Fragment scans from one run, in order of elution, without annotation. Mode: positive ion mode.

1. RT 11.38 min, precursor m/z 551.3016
522.298	2
523.307	3
524.312	1
551.299	100

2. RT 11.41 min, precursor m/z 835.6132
169.973	1
835.607	100

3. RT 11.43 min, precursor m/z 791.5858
237.058	1
791.582	100

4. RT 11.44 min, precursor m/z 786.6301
66.992	9
71.085	23
84.949	9
142.869	9
222.797	9
242.976	10
308.775	10
311.294	100
357.254	9
415.204	9
483.086	10
503.450	9
711.031	9
779.389	9

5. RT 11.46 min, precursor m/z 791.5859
102.886	1
103.032	1
119.881	1
119.979	1
172.102	1
238.781	1
274.907	1
277.922	1
291.229	1
402.721	1
662.706	1
663.444	1
719.429	1
791.582	100

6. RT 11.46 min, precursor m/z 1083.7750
273.240	1
348.129	1
675.569	1
696.942	1
711.114	1
1083.769	100

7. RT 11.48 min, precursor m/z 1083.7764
1083.770	100
1083.969	4
1084.057	3

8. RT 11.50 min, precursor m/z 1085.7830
1083.769	100
1083.967	5
1084.057	4
1085.774	65

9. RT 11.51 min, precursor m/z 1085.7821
1083.769	100
1083.968	4
1084.057	3
1085.775	62

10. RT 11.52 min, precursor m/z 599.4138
347.130	100
348.132	16

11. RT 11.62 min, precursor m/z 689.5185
688.503	6
689.515	100

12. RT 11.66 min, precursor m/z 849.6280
51.994	1
78.105	1
93.864	1
100.891	1
102.967	1
134.012	1
144.139	1
209.926	1
450.848	1
634.371	1
674.995	1
675.614	1
688.196	1
849.623	100

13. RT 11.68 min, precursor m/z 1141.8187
81.094	1
83.916	1
194.992	1
195.850	1
362.087	1
559.229	1
568.716	1
577.399	1
707.292	1
724.874	1
787.458	1
830.613	1
975.567	1
1141.811	100

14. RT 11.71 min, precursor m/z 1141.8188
103.858	1
432.398	1
506.959	1
742.580	1
1141.811	100

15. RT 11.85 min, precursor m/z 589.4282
588.434	2
589.427	100
589.544	3

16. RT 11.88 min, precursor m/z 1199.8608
85.106	1
129.847	1
159.998	1
257.186	1
265.911	1
468.330	1
565.205	1
634.461	1
652.099	1
808.131	1
912.804	1
1026.803	1
1127.781	1
1199.851	100

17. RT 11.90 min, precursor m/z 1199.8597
156.936	1
463.533	1
778.317	1
972.245	1
1199.853	100

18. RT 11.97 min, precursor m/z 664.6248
309.278	84
311.294	100
664.620	4

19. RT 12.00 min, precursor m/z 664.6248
309.277	83
310.281	7
311.293	100
312.296	8

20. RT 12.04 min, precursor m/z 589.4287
588.415	2
589.426	100

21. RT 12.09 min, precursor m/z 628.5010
627.478	25
628.482	100

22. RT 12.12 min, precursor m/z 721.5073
721.504	100

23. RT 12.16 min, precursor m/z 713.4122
81.069	18
108.070	25
109.100	19
174.107	16
176.999	18
265.270	16
283.261	100
284.264	28
311.293	99
312.296	34
336.759	18
365.134	16
365.170	16
425.235	27

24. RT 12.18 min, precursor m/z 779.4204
51.972	82
74.083	92
78.916	82
147.176	87
149.188	100
172.919	85
233.993	92
316.117	85
455.369	96
529.495	89
662.512	97
684.766	99
720.202	100
723.672	84

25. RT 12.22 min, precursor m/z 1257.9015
101.897	1
118.124	2
133.013	2
219.857	2
268.928	1
407.711	2
409.033	2
490.981	1
641.918	2
706.306	2
907.508	2
1230.043	2
1245.371	2
1257.892	100

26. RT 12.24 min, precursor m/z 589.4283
295.186	1
589.426	100

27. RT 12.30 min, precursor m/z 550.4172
52.063	49
88.041	56
110.881	49
141.961	56
184.200	56
195.990	50
196.015	59
227.263	53
249.061	56
257.180	64
267.232	100
282.316	62
314.724	51
439.075	53

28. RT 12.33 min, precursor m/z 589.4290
295.188	1
589.427	100

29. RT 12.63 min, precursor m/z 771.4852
566.286	39
567.294	100

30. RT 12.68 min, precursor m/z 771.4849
566.285	39
567.294	100
771.479	19

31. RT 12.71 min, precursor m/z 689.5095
70.035	2
133.112	2
287.981	2
346.787	2
381.848	2
401.463	2
421.020	2
431.286	3
449.296	100
450.302	6
461.285	9
480.692	2

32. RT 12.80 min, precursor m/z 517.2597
488.219	1
517.258	100

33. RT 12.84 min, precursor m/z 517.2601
264.268	1
488.218	1
517.258	100

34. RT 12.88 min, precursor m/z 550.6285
549.452	3
550.626	100

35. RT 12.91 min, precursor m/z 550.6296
549.449	3
550.627	100

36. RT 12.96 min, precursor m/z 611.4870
611.483	100

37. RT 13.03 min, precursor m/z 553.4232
295.223	5
296.228	1
297.185	1
297.239	13
298.243	2
385.253	1
553.422	100

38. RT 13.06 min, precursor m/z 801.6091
52.966	1
83.053	2
129.110	1
236.269	1
281.764	1
330.801	1
338.006	2
339.379	1
372.127	1
529.504	1
585.768	1
651.356	1
743.244	2
801.602	100

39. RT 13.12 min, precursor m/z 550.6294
298.274	1
550.626	100

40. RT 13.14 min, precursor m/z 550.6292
298.274	1
550.627	100

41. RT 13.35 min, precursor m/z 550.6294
549.283	1
549.448	6
550.626	100

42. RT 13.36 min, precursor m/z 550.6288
549.447	18
550.627	100

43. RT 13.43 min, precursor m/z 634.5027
309.239	1
348.250	49
349.254	3
362.265	28
363.269	3
634.503	100

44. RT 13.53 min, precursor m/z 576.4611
95.083	1
109.099	1
228.202	1
295.223	3
295.312	1
297.239	2
323.256	1
334.236	2
348.250	24
349.254	4
576.462	100

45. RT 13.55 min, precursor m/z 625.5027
283.262	3
284.264	1
311.294	1
312.296	1
332.230	1
350.303	1
370.329	1
625.498	100

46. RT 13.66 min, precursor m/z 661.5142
419.286	44
420.290	5
433.305	3
661.507	100

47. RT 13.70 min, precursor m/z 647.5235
351.249	58
352.253	26
353.265	2
362.266	2
527.397	2
647.528	100

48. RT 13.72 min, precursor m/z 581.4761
255.231	5
283.262	5
311.295	1
326.305	1
581.473	100

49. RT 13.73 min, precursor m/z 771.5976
104.846	1
119.023	1
151.884	1
190.037	1
445.049	1
759.702	1
771.592	100

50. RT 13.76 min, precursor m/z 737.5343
73.953	29
93.982	28
142.166	27
156.194	26
283.872	26
328.395	25
333.240	97
347.009	28
361.795	27
427.281	100
446.681	26
465.382	33
541.128	26
573.774	29

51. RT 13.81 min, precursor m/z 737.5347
152.031	30
310.038	26
331.926	23
333.237	96
396.153	22
427.278	100
471.331	25
480.362	26
507.122	22
537.999	26
539.834	26
577.260	29
732.687	37
733.926	26

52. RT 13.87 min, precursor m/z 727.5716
62.998	1
98.136	1
248.066	1
266.783	1
281.282	1
284.761	1
307.194	1
419.204	1
599.173	1
600.064	1
617.646	1
727.567	100

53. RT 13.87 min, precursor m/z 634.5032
283.262	1
339.247	2
374.263	2
392.276	55
393.279	32
616.481	3
617.497	5
634.504	100

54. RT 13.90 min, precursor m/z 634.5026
339.250	1
374.263	1
392.276	42
393.279	15
616.490	3
617.488	2
634.500	100

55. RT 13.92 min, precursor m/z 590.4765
65.077	26
91.973	27
115.024	28
213.861	27
277.885	26
283.190	30
328.367	37
348.250	94
349.252	66
363.346	26
482.170	26
531.083	28
590.468	100

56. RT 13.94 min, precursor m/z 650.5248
362.265	16
363.269	34
364.271	25
365.275	2
650.521	100

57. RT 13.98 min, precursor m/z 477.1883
395.130	9
400.799	2
411.128	17
413.144	10
429.138	3
431.153	49
449.164	100
454.169	18
472.179	14

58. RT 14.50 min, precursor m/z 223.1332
109.064	25
117.054	91
121.101	29
135.080	27
145.101	51
149.060	26
149.096	81
163.075	52
163.111	87
163.148	42
177.127	28
191.106	100
205.122	63
205.158	46

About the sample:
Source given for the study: environmental samples
Acquired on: LTQ Orbitrap Elite
Preparation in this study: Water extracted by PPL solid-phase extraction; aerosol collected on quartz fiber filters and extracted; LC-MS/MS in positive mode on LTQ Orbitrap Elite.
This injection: site: Tijuana River; setting: river water (Tijuana River); method: LC-MS/MS positive mode, LTQ Orbitrap Elite; extract: PPL solid-phase extraction; material: seawater or river water; latitude and longitude as deposited: 32.55 N, 117.08 W
Study: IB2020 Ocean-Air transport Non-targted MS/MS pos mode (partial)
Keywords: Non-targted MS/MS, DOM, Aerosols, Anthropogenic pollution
